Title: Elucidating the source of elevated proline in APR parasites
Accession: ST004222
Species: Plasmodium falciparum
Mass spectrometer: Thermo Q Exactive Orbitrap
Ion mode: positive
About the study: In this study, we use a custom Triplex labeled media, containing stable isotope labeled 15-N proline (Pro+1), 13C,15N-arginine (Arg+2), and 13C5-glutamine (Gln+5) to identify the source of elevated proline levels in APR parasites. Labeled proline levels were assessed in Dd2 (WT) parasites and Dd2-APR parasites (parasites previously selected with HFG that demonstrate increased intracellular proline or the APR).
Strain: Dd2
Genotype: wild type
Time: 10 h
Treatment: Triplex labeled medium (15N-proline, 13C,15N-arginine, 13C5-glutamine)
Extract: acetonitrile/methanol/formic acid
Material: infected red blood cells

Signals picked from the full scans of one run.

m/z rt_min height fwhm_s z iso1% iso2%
137.050 4.79 8.7e5 9 - - -
769.502 4.79 3.3e5 3 1 52 -
473.268 4.79 2.7e5 3 - - -
170.027 4.79 2.5e5 91 - - -
716.523 4.79 2.3e5 5 - - -
185.965 4.79 1.9e5 3 - - -
137.041 4.80 1.1e6 5 - - -
137.028 4.80 1.0e6 1 - - -
113.964 4.80 5.6e5 2 - - -
441.241 4.80 2.5e5 3 - - -
114.092 4.80 2.1e5 4 - - -
449.267 4.80 1.7e5 3 - - -
137.042 4.80 9.9e5 2 - - -
77.038 4.80 7.4e5 4 - - -
692.523 4.80 4.1e5 5 - - -
718.540 4.80 3.1e5 6 1 48 -
228.069 4.80 2.7e5 106 - - -
111.020 4.80 4.3e5 5 - - -
89.507 4.80 3.7e5 3 - - -
216.095 4.81 1.8e5 39 - - -
137.089 4.81 9.9e5 1 - - -
187.060 4.81 3.1e5 4 - - -
691.511 4.81 2.0e5 5 - - -
686.116 4.81 1.8e5 4 - - -
137.005 4.82 1.0e6 2 - - -
667.141 4.82 7.5e5 6 - - -
137.030 4.82 9.3e5 2 - - -
668.149 4.82 8.0e5 6 - - -
74.352 4.82 5.0e5 2 - - -
223.082 4.82 4.6e5 5 - - -
399.251 4.82 3.2e5 6 - - -
97.515 4.82 2.3e5 6 - - -
74.351 4.82 1.9e5 6 - - -
74.574 4.82 1.7e5 2 - - -
650.136 4.83 4.0e5 7 - - -
557.160 4.83 2.7e5 2 - - -
686.179 4.83 2.0e5 2 - - -
633.176 4.83 9.4e5 9 1 24 -
142.004 4.83 3.4e5 48 - - -
240.108 4.83 2.3e5 3 - - -
99.014 4.83 2.0e5 1 - - -
137.028 4.84 5.1e5 2 - - -
169.050 4.84 3.2e5 5 - - -
258.119 4.84 2.4e5 3 - - -
656.157 4.84 1.9e5 5 - - -
685.176 4.84 4.5e5 6 - - -
650.161 4.84 3.4e5 6 - - -
667.185 4.85 8.1e5 6 1 39 -
174.954 4.85 5.9e5 17 - - -
74.352 4.85 5.7e5 3 - - -
154.042 4.85 3.4e5 9 - - -
110.522 4.85 3.1e5 4 - - -
670.148 4.85 2.7e5 4 - - -
72.460 4.85 2.3e5 6 - - -
74.463 4.85 2.0e5 3 - - -
74.574 4.85 1.9e5 3 - - -
113.964 4.85 1.3e6 8 - - -
651.144 4.85 7.4e5 4 - - -
131.930 4.85 6.6e5 13 - - -
615.774 4.85 2.9e5 5 - - -
149.941 4.85 2.7e5 5 - - -
133.927 4.85 2.2e5 6 - - -
163.991 4.85 2.0e5 4 - - -
174.957 4.85 1.8e5 3 - - -
279.159 4.85 1.8e5 7 - - -
631.163 4.86 5.2e5 11 - - -
666.133 4.86 2.1e5 6 - - -
99.014 4.86 1.7e5 2 - - -
657.205 4.86 8.9e5 7 1 40 -
214.100 4.86 2.7e5 2 - - -
670.150 4.86 1.9e5 4 - - -
214.059 4.87 2.6e5 1 - - -
77.038 4.87 9.9e5 4 - - -
697.212 4.87 8.6e5 13 1 42 38
89.507 4.87 5.7e5 4 - - -
214.171 4.87 3.6e5 2 - - -
268.104 4.88 1.1e6 9 - - -
119.069 4.88 4.5e5 10 - - -
213.983 4.88 2.3e5 14 - - -
616.219 4.88 3.4e5 3 1 47 -
109.023 4.88 2.8e5 7 - - -
142.004 4.89 3.3e5 5 - - -
89.507 4.90 3.4e5 1 - - -
615.775 4.90 2.2e5 2 1 35 -
210.059 4.91 2.6e5 126 - - -
142.997 4.92 2.8e5 40 - - -
217.089 4.92 2.8e5 37 - - -
89.507 4.92 3.1e5 3 - - -
466.176 4.92 1.7e5 3 1 14 -
449.150 4.93 3.4e5 4 1 19 -
549.489 4.93 2.6e5 5 1 39 -
214.124 4.95 3.9e5 3 - - -
214.055 4.96 3.6e5 2 1 8 -
151.097 4.96 1.7e5 31 - - -
77.038 4.97 1.1e6 1 - - -
89.507 4.98 3.5e5 4 - - -
83.060 4.98 9.2e5 104 - - -
214.079 4.99 3.6e5 18 - - -
239.149 4.99 7.4e5 28 1 13 -
214.056 5.01 3.6e5 2 - - -
